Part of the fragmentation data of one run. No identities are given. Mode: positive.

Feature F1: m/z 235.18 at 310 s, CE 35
86.07 100%

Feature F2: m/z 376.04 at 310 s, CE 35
307.95 100%

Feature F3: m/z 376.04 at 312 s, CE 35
307.98 100%

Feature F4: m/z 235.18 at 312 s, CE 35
86.09 100%

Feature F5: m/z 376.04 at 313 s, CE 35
307.94 100%

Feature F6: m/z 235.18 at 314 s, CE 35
86.16 100%

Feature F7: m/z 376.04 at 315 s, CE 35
307.97 100%

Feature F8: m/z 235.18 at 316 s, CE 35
86.08 100%

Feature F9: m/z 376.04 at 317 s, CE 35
307.95 100%

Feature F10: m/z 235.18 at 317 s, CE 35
86.09 100%

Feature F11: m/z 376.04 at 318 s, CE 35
307.97 100%

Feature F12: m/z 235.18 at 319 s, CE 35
86.09 100%

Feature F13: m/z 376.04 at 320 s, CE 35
307.94 100%

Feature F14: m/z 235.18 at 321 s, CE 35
86.09 100%

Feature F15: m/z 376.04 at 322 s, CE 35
308.00 100%

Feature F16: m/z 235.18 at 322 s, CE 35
86.16 100%

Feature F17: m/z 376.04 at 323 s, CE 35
307.98 100%

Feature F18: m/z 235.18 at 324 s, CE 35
86.07 100%

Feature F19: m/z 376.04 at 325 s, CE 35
307.95 100%

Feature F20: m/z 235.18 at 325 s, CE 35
86.08 100%

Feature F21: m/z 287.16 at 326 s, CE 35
269.17 3% / 259.21 4% / 240.90 5% / 225.00 2% / 212.90 100% / 203.17 3%

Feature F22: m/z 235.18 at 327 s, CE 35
86.09 100%

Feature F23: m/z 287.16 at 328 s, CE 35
269.23 5% / 259.26 3% / 240.98 3% / 227.21 2% / 225.01 5% / 223.14 3% / 212.85 100% / 188.94 2% / 187.11 2% / 153.20 2%

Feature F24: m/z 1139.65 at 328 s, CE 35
1121.61 38% / 1111.58 3% / 1082.52 2% / 1081.58 100% / 1053.58 3% / 1010.56 4%

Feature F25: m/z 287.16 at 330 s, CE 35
269.22 2% / 245.21 6% / 240.76 4% / 222.98 3% / 212.93 100% / 187.15 5% / 186.22 2%

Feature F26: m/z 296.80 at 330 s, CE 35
212.87 100%

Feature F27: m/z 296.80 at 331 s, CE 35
212.89 100%

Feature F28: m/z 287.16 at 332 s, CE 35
259.38 4% / 248.86 4% / 243.08 3% / 238.93 2% / 213.41 4% / 212.80 100% / 203.02 4% / 124.97 5%

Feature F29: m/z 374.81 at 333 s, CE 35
290.77 100%

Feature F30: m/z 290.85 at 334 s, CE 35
206.92 100% / 122.92 3%

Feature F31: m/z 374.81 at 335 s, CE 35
290.78 100%

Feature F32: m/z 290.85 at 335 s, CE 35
206.86 100% / 123.00 3%

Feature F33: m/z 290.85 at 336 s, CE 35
206.85 100% / 122.91 3%

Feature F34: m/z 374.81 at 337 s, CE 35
290.76 100%

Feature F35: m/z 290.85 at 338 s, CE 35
206.90 100% / 122.94 3%

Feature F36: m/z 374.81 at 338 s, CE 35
290.78 100%

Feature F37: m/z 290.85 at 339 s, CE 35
206.89 100% / 122.98 3%

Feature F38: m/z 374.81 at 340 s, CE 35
290.85 100%

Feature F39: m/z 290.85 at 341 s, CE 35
206.93 100% / 122.99 3%

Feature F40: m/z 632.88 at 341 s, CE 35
586.46 22% / 548.63 100% / 546.66 9% / 502.58 6% / 465.19 9% / 464.57 10% / 463.10 6% / 458.13 9% / 418.64 6% / 395.14 6%

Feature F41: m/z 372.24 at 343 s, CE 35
198.14 100% / 154.14 11%

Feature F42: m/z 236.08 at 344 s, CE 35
192.06 58% / 177.01 31% / 148.98 100% / 133.07 3% / 87.11 11% / 86.10 43%

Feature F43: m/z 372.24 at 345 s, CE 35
198.13 100% / 154.17 11%

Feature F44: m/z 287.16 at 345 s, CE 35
269.15 58% / 268.17 17% / 259.19 14% / 241.23 25% / 224.98 12% / 212.84 16% / 187.08 11% / 186.15 100% / 185.11 95% / 124.99 13%

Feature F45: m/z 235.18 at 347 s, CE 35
86.08 100%

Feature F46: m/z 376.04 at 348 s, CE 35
307.98 100%

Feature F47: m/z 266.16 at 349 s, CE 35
171.06 7% / 141.11 7% / 129.09 18% / 127.09 25% / 109.06 15% / 104.12 100% / 99.07 17% / 97.01 11% / 87.11 35% / 85.02 26%

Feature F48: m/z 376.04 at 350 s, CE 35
307.97 100%

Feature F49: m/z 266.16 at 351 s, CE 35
171.01 9% / 141.14 8% / 129.04 17% / 127.06 26% / 109.03 18% / 104.17 100% / 99.12 20% / 97.05 10% / 87.15 36% / 85.09 31%

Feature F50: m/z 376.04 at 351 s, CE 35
307.99 100%

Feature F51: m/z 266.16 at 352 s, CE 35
176.25 10% / 171.13 8% / 129.15 13% / 127.11 23% / 109.10 15% / 104.09 100% / 99.08 19% / 97.02 8% / 87.06 31% / 85.01 24%

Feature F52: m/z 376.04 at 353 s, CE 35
307.98 100%

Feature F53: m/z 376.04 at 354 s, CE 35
307.99 100%

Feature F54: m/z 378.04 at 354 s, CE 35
309.96 100%

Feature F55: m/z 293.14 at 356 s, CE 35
275.11 18% / 233.20 3% / 203.07 43% / 147.07 100% / 130.09 6% / 113.00 4%

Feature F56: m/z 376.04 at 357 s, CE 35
307.99 100%

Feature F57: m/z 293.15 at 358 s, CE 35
275.07 33% / 237.13 3% / 233.10 12% / 203.02 100% / 173.16 5% / 163.94 2% / 147.08 96% / 143.11 3% / 130.11 9% / 113.11 3%

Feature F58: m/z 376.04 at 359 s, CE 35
307.95 100%

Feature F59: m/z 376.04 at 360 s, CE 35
307.95 100%

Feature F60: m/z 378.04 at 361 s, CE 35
309.99 100%

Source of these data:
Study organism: Hevea brasiliensis
MS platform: LTQ-FT (Thermo Fisher Scientific)
This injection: tissue: leaf; isolate: KDRI2022_MSR1_SSP002; organism: Hevea brasiliensis
Study: Hevea brasiliensis leaf metabolite analysis
